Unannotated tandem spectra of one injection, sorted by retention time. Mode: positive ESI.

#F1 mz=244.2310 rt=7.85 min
57.072(29)
69.072(35)
81.072(90)
83.088(94)
86.063(60)
93.073(30)
95.088(80)
97.104(68)
100.079(101)
107.089(55)
111.084(33)
121.103(57)
163.151(157)
173.135(45)
180.177(258)
181.161(67)
198.188(79)
208.172(34)
211.974(30)
226.184(999)
226.219(689)
244.231(351)

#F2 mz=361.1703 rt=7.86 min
83.050(158)
157.104(172)
183.120(152)
199.115(183)
213.131(167)
227.110(217)
227.146(168)
237.132(155)
241.126(271)
255.142(299)
269.121(191)
269.158(231)
283.137(266)
287.133(154)
297.153(212)
301.112(162)
301.148(339)
315.163(317)
329.143(195)
343.159(374)
343.196(153)
361.169(999)

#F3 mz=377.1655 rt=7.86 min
81.071(357)
109.066(226)
137.062(311)
203.073(188)
211.115(188)
215.110(148)
225.131(163)
229.126(158)
243.105(166)
253.127(155)
257.121(204)
271.137(218)
285.120(160)
285.152(150)
299.132(261)
299.168(170)
313.148(155)
317.143(259)
331.158(300)
359.153(425)
359.191(170)
377.163(999)

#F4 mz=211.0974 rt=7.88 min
81.071(128)
95.087(135)
105.072(122)
107.087(135)
109.066(139)
109.103(142)
119.087(171)
123.082(208)
123.119(146)
133.103(448)
137.062(170)
137.098(170)
147.119(233)
151.078(269)
151.114(943)
161.099(197)
165.094(105)
165.130(125)
175.114(97)
179.109(316)
193.125(186)
211.097(999)

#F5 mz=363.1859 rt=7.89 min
157.103(295)
159.119(240)
171.120(244)
197.135(242)
211.116(252)
215.110(303)
229.126(369)
243.106(318)
243.142(333)
257.121(373)
257.158(438)
271.137(322)
285.116(282)
285.153(463)
299.168(388)
303.127(384)
303.164(414)
317.143(327)
317.179(416)
331.159(239)
345.174(632)
363.185(999)

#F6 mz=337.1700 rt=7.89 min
157.104(212)
159.119(203)
161.099(196)
171.119(243)
173.099(211)
175.078(191)
175.114(208)
189.094(216)
203.110(260)
213.131(230)
217.090(263)
217.125(298)
231.105(231)
231.141(268)
245.120(266)
259.137(399)
273.153(295)
277.148(243)
291.164(251)
305.144(226)
319.159(365)
337.168(999)

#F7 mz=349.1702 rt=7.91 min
145.103(156)
157.103(180)
159.119(151)
173.099(151)
185.135(147)
187.114(176)
201.094(164)
215.110(218)
225.131(165)
229.126(257)
243.106(185)
243.142(312)
257.121(192)
257.157(169)
271.137(289)
285.152(210)
289.147(230)
303.163(286)
317.143(179)
331.159(344)
331.195(175)
349.168(999)

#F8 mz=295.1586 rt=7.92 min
107.087(340)
123.082(382)
133.103(301)
147.083(255)
153.093(314)
157.104(244)
161.099(288)
175.078(355)
175.115(401)
177.094(494)
189.094(319)
189.130(343)
203.110(478)
205.089(253)
217.126(535)
221.120(472)
235.098(312)
235.135(419)
245.121(267)
263.131(318)
277.148(339)
295.158(999)

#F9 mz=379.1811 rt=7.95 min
107.087(236)
213.131(266)
215.110(239)
227.110(242)
231.105(237)
241.126(363)
245.120(246)
255.142(267)
259.137(313)
273.119(221)
273.153(339)
283.137(301)
287.132(289)
301.148(433)
305.143(222)
315.164(257)
319.158(332)
329.143(242)
333.175(260)
347.154(326)
361.169(365)
379.180(999)

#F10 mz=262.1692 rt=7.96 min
93.071(50)
107.087(135)
115.041(33)
117.072(20)
125.098(145)
135.082(122)
153.093(999)
163.078(20)
167.109(127)
171.104(33)
181.089(622)
185.120(71)
199.100(325)
202.125(24)
213.115(468)

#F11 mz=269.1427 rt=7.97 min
73.066(51)
81.071(42)
93.071(41)
107.087(127)
109.067(55)
109.103(46)
115.041(39)
121.103(90)
131.087(41)
135.083(94)
139.114(74)
149.098(150)
163.078(39)
167.109(241)
177.093(136)
191.110(106)
195.105(999)
205.089(61)
209.120(184)
219.105(70)
237.116(472)
269.140(74)

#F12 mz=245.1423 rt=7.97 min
55.019(54)
91.056(37)
93.071(96)
107.087(231)
115.041(32)
117.072(36)
125.098(280)
135.082(174)
153.093(999)
157.104(28)
163.078(33)
167.109(86)
171.104(42)
171.119(22)
181.089(401)
185.099(28)
185.120(31)
185.136(23)
199.099(159)
213.115(56)

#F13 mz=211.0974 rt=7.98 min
71.050(203)
81.071(205)
91.056(123)
95.087(195)
105.071(119)
107.087(181)
109.066(197)
119.087(191)
123.082(241)
123.118(144)
133.103(341)
137.062(186)
137.098(379)
147.119(185)
151.078(242)
151.114(443)
161.098(249)
165.130(190)
179.109(743)
183.141(596)
193.126(157)
211.098(999)

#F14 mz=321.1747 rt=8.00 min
91.056(199)
107.087(172)
145.103(183)
159.119(174)
173.099(219)
187.115(221)
201.094(250)
201.130(198)
215.110(275)
215.146(211)
229.125(202)
243.105(203)
243.142(286)
257.157(260)
261.116(223)
261.152(248)
275.131(164)
275.168(297)
285.152(166)
303.126(166)
303.163(420)
321.172(999)

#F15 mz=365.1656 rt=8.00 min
157.104(163)
173.099(179)
199.115(229)
203.110(172)
213.095(164)
217.125(209)
227.110(268)
231.105(191)
241.126(229)
245.120(302)
259.137(281)
273.117(210)
287.132(340)
287.168(198)
301.148(155)
305.143(280)
315.127(178)
319.159(187)
333.138(233)
347.153(200)
347.191(196)
365.163(999)

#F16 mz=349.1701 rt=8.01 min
107.087(132)
157.103(133)
159.119(125)
187.114(156)
201.093(132)
201.130(121)
211.115(128)
215.110(145)
225.131(124)
229.126(256)
243.142(236)
257.121(166)
257.157(157)
271.137(251)
285.153(158)
289.112(120)
289.148(261)
299.132(125)
303.163(218)
317.143(134)
331.159(259)
349.168(999)

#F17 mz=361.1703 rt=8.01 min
157.103(450)
171.119(469)
173.098(427)
211.115(429)
215.110(560)
225.131(450)
229.126(534)
243.105(475)
243.142(586)
257.121(655)
257.158(609)
271.138(545)
285.116(547)
285.152(815)
299.168(644)
303.127(511)
303.163(714)
317.142(426)
317.179(568)
331.127(395)
345.137(419)
345.174(999)

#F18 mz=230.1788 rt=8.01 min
67.055(29)
69.071(119)
79.055(31)
81.071(47)
83.087(39)
93.071(58)
95.087(47)
97.066(72)
107.087(63)
109.103(29)
111.119(39)
121.103(40)
135.119(346)
145.103(29)
152.146(165)
153.130(252)
163.114(62)
170.156(90)
180.141(32)
181.125(27)
198.152(999)
199.136(35)

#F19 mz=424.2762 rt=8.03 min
85.030(60)
99.046(45)
112.077(576)
130.088(202)
175.115(30)
209.084(22)
221.120(53)
265.148(42)
321.211(215)
406.265(999)
407.174(22)
424.280(105)

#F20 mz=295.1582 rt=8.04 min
95.087(131)
107.087(131)
119.087(147)
133.103(147)
147.119(131)
157.103(135)
161.098(173)
175.078(173)
175.114(205)
189.094(198)
189.130(151)
203.110(184)
217.090(164)
217.126(269)
221.119(146)
235.098(164)
235.135(256)
245.121(136)
249.151(162)
263.132(200)
277.148(165)
295.156(999)

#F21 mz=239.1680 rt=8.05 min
59.050(316)
81.071(320)
93.071(387)
95.051(787)
95.087(361)
97.066(322)
105.035(966)
105.071(289)
107.087(402)
119.087(317)
123.082(242)
133.103(589)
135.119(247)
151.078(222)
161.099(433)
163.078(896)
179.074(243)
179.109(999)
193.124(221)
207.105(293)
221.157(914)
239.167(702)

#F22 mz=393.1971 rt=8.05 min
157.103(297)
213.094(330)
213.131(297)
227.110(486)
241.126(371)
255.106(305)
255.142(441)
269.121(302)
269.157(310)
273.117(315)
287.133(418)
297.153(386)
301.148(371)
315.127(364)
315.164(636)
333.140(315)
333.174(358)
343.160(326)
347.190(330)
361.133(380)
375.190(385)
393.197(999)

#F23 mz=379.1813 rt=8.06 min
83.050(159)
157.103(159)
171.120(165)
199.115(203)
213.095(170)
213.130(193)
217.125(161)
227.110(201)
241.126(272)
245.120(181)
255.142(208)
259.136(227)
273.153(219)
283.137(194)
287.132(209)
301.148(330)
319.159(198)
329.143(181)
333.175(189)
347.154(238)
361.170(255)
379.180(999)

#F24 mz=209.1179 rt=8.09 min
55.019(72)
67.055(106)
81.071(108)
83.050(189)
93.071(152)
95.087(94)
97.066(69)
107.087(147)
111.046(215)
111.082(84)
121.103(154)
131.088(82)
135.083(119)
135.119(169)
149.098(213)
149.135(67)
153.130(182)
163.114(129)
177.094(96)
181.125(67)
191.110(75)
209.118(999)

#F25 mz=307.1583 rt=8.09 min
119.087(68)
133.103(64)
145.104(76)
159.083(75)
159.119(104)
173.099(102)
173.135(68)
187.079(70)
187.114(116)
201.094(81)
201.130(101)
215.110(103)
219.141(64)
229.090(65)
229.126(116)
233.120(72)
247.099(85)
247.136(147)
261.152(93)
275.132(103)
289.148(101)
307.156(999)

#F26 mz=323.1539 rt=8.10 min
95.087(144)
107.087(141)
109.067(137)
119.087(160)
121.103(136)
133.103(144)
145.103(138)
157.103(158)
171.119(138)
175.114(178)
185.098(140)
189.094(194)
203.110(261)
217.090(166)
217.126(237)
231.105(310)
245.121(258)
263.132(320)
291.127(193)
305.144(201)
305.180(148)
323.151(999)

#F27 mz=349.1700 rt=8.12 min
145.103(172)
157.103(201)
171.119(185)
187.115(168)
201.095(170)
215.110(228)
225.131(181)
229.090(172)
229.126(290)
243.142(333)
253.126(162)
257.122(208)
257.157(204)
271.137(310)
285.153(209)
289.148(349)
299.132(169)
303.164(294)
317.144(189)
331.159(362)
331.195(206)
349.170(999)

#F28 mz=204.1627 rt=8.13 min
67.055(53)
95.087(33)
109.103(999)
126.057(29)
137.098(117)
138.057(25)
155.109(74)
158.107(20)
173.120(325)
187.136(45)

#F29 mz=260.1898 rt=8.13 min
55.019(21)
57.035(33)
81.071(44)
83.050(29)
91.055(26)
93.071(25)
95.087(22)
101.025(35)
105.071(30)
107.087(44)
109.103(25)
111.046(32)
111.082(54)
111.119(37)
133.103(39)
147.119(93)
151.114(53)
165.130(121)
175.114(34)
183.141(641)
193.125(58)
211.136(999)

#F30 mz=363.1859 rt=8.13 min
157.104(200)
171.119(181)
173.099(184)
215.110(264)
225.130(188)
229.126(202)
243.105(189)
243.141(299)
257.121(319)
257.158(231)
271.138(246)
271.173(181)
285.117(265)
285.153(325)
299.168(273)
303.127(246)
303.164(300)
317.143(200)
317.179(285)
331.160(224)
345.174(410)
363.185(999)

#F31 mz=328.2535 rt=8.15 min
67.055(27)
69.071(39)
81.071(94)
84.046(42)
88.041(50)
93.071(32)
95.087(208)
98.061(64)
98.098(152)
99.082(76)
107.087(25)
112.114(62)
116.109(45)
123.082(218)
135.119(45)
140.109(481)
141.093(292)
158.120(999)
176.131(490)
310.243(29)
311.226(97)
328.253(916)

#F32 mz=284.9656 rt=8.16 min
63.001(999)
98.986(649)
125.002(423)
160.979(551)
171.119(20)
186.995(64)
189.130(26)
207.141(33)
222.972(483)
284.965(223)

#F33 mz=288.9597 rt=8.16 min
63.001(483)
64.998(999)
98.986(975)
125.002(656)
145.104(63)
149.098(126)
157.104(60)
160.979(260)
162.976(542)
183.119(68)
187.114(74)
188.992(55)
201.131(78)
215.110(78)
224.969(470)
226.966(210)
229.089(70)
229.125(131)
243.142(126)
271.137(71)
271.172(57)
288.959(337)

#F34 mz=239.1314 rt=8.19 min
57.035(98)
59.050(999)
81.071(48)
93.071(45)
95.087(55)
105.035(838)
105.071(43)
107.087(55)
109.066(51)
109.103(43)
117.093(44)
119.087(58)
121.103(58)
133.103(64)
137.098(43)
161.099(63)
163.078(699)
179.073(44)
179.109(75)
207.104(46)
211.172(46)
221.157(51)

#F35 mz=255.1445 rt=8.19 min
83.062(30)
91.034(43)
198.084(524)
199.087(999)

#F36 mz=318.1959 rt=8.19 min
95.050(46)
111.046(26)
115.041(31)
135.083(36)
145.103(40)
163.114(77)
167.072(36)
173.099(68)
177.094(216)
191.110(304)
195.104(117)
199.172(32)
201.094(31)
205.125(46)
209.120(269)
219.105(278)
223.137(62)
233.121(36)
237.116(156)
251.132(999)
269.142(59)
283.159(82)

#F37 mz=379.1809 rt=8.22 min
107.087(133)
109.066(125)
199.115(140)
213.131(132)
217.126(123)
227.110(122)
241.126(189)
245.121(148)
255.142(152)
259.137(144)
269.121(125)
273.152(141)
283.137(143)
287.131(133)
301.147(248)
315.163(124)
319.159(142)
329.143(135)
333.175(145)
347.154(185)
361.170(200)
379.178(999)

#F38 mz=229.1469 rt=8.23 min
81.071(75)
91.056(36)
93.071(36)
95.087(34)
105.071(57)
107.087(70)
109.066(98)
109.103(123)
119.087(53)
123.118(65)
133.103(519)
137.062(169)
151.114(662)
161.099(128)
169.125(28)
179.109(999)
183.120(40)
183.141(65)
197.120(47)
201.131(32)
211.136(167)
215.131(102)

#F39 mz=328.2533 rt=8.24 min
67.055(26)
69.071(48)
81.071(70)
84.046(38)
88.040(50)
93.071(31)
95.087(187)
98.061(67)
98.098(140)
99.082(79)
112.114(67)
116.109(38)
123.082(214)
135.119(39)
140.109(426)
141.093(327)
158.120(999)
176.131(468)
310.242(34)
311.227(97)
328.253(996)

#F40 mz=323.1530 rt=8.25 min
93.071(55)
95.087(55)
109.066(56)
119.087(57)
125.062(54)
145.103(52)
157.104(63)
159.119(59)
161.098(62)
175.115(76)
185.099(56)
189.094(59)
199.115(57)
203.110(89)
217.126(82)
231.105(105)
245.121(116)
263.131(74)
273.116(52)
291.128(88)
305.143(69)
323.152(999)

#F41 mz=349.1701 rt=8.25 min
107.087(211)
119.087(176)
145.103(178)
159.119(176)
173.099(211)
187.115(225)
201.131(202)
211.115(193)
215.111(210)
229.126(313)
243.142(319)
257.121(201)
257.157(197)
271.137(333)
275.132(186)
285.153(242)
289.148(340)
303.163(253)
317.143(227)
331.158(338)
331.195(245)
349.168(999)

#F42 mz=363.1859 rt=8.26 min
133.103(148)
157.104(146)
173.099(156)
215.110(170)
229.125(209)
243.105(169)
243.142(254)
257.121(159)
257.158(243)
271.137(181)
271.171(152)
285.116(191)
285.153(275)
299.169(201)
303.128(205)
303.164(217)
317.180(260)
327.163(162)
331.122(165)
331.160(170)
345.175(385)
363.185(999)

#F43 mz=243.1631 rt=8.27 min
81.071(90)
91.056(88)
93.071(64)
95.051(999)
97.066(83)
99.046(241)
105.071(122)
107.087(188)
109.066(120)
111.046(65)
123.082(77)
133.103(154)
135.082(78)
147.119(316)
151.114(155)
165.130(185)
175.114(117)
183.120(76)
193.125(647)
197.136(81)
211.136(888)
225.152(96)

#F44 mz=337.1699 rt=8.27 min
107.087(233)
119.087(228)
151.078(237)
157.104(252)
171.119(284)
189.094(263)
199.115(234)
203.110(283)
213.131(220)
217.090(244)
217.126(325)
231.105(256)
231.142(367)
235.136(434)
245.120(235)
259.136(387)
273.153(216)
277.148(289)
291.164(276)
305.143(284)
319.159(246)
337.168(999)

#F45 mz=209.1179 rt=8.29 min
81.071(92)
93.071(132)
95.087(85)
97.066(65)
107.087(180)
109.103(70)
121.067(78)
121.103(201)
131.087(80)
133.103(135)
135.082(112)
135.119(81)
147.119(64)
149.062(72)
149.098(295)
149.135(312)
151.114(61)
163.114(83)
173.136(66)
177.094(101)
191.146(133)
209.118(999)

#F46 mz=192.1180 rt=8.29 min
55.055(142)
57.071(141)
67.055(65)
69.071(515)
71.087(72)
72.082(44)
79.055(49)
81.071(181)
83.050(93)
86.061(125)
93.071(153)
95.087(144)
97.066(135)
97.103(504)
100.077(214)
111.118(129)
114.093(66)
114.129(70)
121.103(256)
139.114(297)
156.141(119)
192.118(999)

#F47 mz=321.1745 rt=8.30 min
107.087(103)
119.087(100)
145.103(103)
157.104(95)
159.083(96)
159.119(104)
173.099(129)
187.114(122)
201.094(122)
201.130(111)
215.110(127)
215.146(114)
229.126(94)
243.105(118)
243.142(164)
257.158(108)
261.116(144)
261.153(130)
275.168(151)
289.148(97)
303.163(172)
321.172(999)

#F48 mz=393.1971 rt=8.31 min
83.050(299)
157.104(300)
227.110(411)
241.126(405)
255.142(414)
259.137(339)
273.118(363)
273.150(333)
283.137(307)
287.132(347)
287.169(309)
297.153(292)
301.112(289)
301.148(353)
315.128(306)
315.164(446)
333.139(334)
333.176(336)
343.159(315)
361.130(311)
375.185(308)
393.196(999)

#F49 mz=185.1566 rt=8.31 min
55.055(119)
57.071(99)
67.055(556)
69.071(330)
71.050(301)
79.055(112)
81.071(308)
83.087(268)
85.066(260)
93.071(396)
95.087(125)
97.066(112)
97.103(128)
107.087(398)
109.103(999)
111.082(105)
121.103(189)
123.119(112)
125.098(143)
149.135(420)
157.103(91)
185.157(528)

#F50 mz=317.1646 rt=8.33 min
57.071(280)
97.066(178)
107.087(158)
123.046(145)
141.057(999)
157.104(138)
159.068(368)
169.104(140)
183.119(166)
187.063(943)
197.120(190)
211.115(176)
215.110(155)
229.126(174)
243.125(965)
257.118(186)
257.141(177)
271.137(179)
271.173(250)
285.137(144)
299.132(145)
299.168(268)

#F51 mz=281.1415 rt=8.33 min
95.051(94)
107.087(55)
111.046(82)
119.087(72)
131.088(53)
133.103(89)
147.083(63)
147.119(81)
149.098(84)
161.098(101)
175.115(70)
189.094(84)
189.130(72)
203.110(84)
207.104(58)
207.141(130)
221.119(137)
235.135(53)
249.115(67)
249.152(104)
263.169(61)
281.140(999)

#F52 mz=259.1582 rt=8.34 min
67.055(47)
93.071(46)
107.087(124)
111.046(999)
115.077(42)
121.103(209)
131.088(150)
143.072(41)
149.098(842)
157.104(62)
171.119(69)
177.094(140)
181.125(138)
185.099(40)
185.135(55)
195.104(580)
199.078(45)
199.115(74)
199.151(37)
213.131(49)
227.130(110)
241.126(44)

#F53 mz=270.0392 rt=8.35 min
55.019(49)
55.055(253)
57.071(99)
59.038(150)
67.055(30)
69.035(46)
69.071(46)
72.046(277)
79.055(37)
81.071(45)
83.050(27)
83.087(400)
86.061(110)
97.103(491)
100.077(102)
100.113(74)
107.087(88)
114.093(35)
125.098(242)
142.125(97)
253.012(28)
270.039(999)

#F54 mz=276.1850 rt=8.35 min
67.055(23)
93.071(21)
107.087(55)
111.046(756)
115.077(22)
121.103(108)
129.057(21)
131.088(84)
143.072(46)
149.098(642)
161.083(51)
167.109(24)
177.094(158)
181.125(203)
195.105(999)
216.112(36)
227.131(555)
230.130(22)
244.101(27)
258.123(21)
259.159(39)

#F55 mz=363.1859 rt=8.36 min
83.050(175)
171.120(198)
187.115(170)
201.095(179)
215.110(179)
225.131(181)
229.125(233)
243.105(195)
243.141(225)
257.121(197)
257.158(233)
271.137(178)
271.173(177)
285.152(339)
299.169(263)
303.127(188)
303.164(217)
313.148(182)
317.179(291)
331.159(221)
345.175(368)
363.185(999)

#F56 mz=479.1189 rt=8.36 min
67.055(306)
71.050(664)
79.055(572)
81.071(464)
89.043(999)
91.056(612)
93.071(737)
95.087(364)
105.071(732)
107.087(294)
117.072(602)
119.087(768)
129.072(386)
131.088(633)
133.103(411)
143.088(533)
145.103(414)
157.103(451)
159.119(376)
171.119(334)
211.152(361)
479.117(843)

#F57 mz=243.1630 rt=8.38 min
57.035(527)
93.071(418)
95.051(479)
95.087(306)
101.025(428)
105.071(428)
107.087(493)
109.066(393)
119.087(497)
133.103(456)
137.098(480)
147.119(592)
151.078(477)
151.114(490)
165.130(999)
169.104(317)
179.073(502)
179.109(580)
183.119(460)
193.125(923)
197.136(472)
211.136(475)

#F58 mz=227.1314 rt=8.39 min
55.055(31)
69.071(38)
79.055(39)
81.071(47)
93.071(60)
95.087(48)
97.066(37)
107.087(77)
109.103(36)
111.046(999)
115.077(47)
121.103(168)
129.057(34)
131.088(73)
143.073(41)
149.098(733)
149.134(33)
167.109(72)
177.094(123)
195.105(326)
199.115(28)
209.156(46)

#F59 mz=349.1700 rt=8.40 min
123.082(210)
157.103(207)
159.119(233)
171.119(218)
187.115(239)
201.094(200)
201.131(201)
215.110(260)
225.130(203)
229.125(319)
243.141(372)
257.121(207)
257.158(203)
271.137(392)
285.152(198)
289.148(317)
299.132(191)
303.163(303)
317.143(250)
331.158(401)
331.196(237)
349.168(999)

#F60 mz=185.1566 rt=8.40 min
55.055(189)
67.055(570)
69.071(438)
71.050(325)
79.055(165)
81.071(390)
83.087(330)
85.066(272)
93.071(508)
95.087(153)
97.066(243)
97.103(188)
107.087(552)
109.103(999)
111.082(216)
117.981(191)
121.103(308)
125.062(162)
125.098(352)
149.135(374)
157.103(234)
185.156(507)

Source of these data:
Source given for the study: environmental samples
Study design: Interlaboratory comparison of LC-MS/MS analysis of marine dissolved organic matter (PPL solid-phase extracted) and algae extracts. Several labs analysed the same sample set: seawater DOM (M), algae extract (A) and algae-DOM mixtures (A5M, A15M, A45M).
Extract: PPL solid-phase extraction
Material: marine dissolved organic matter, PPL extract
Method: laboratory 16
Dataset: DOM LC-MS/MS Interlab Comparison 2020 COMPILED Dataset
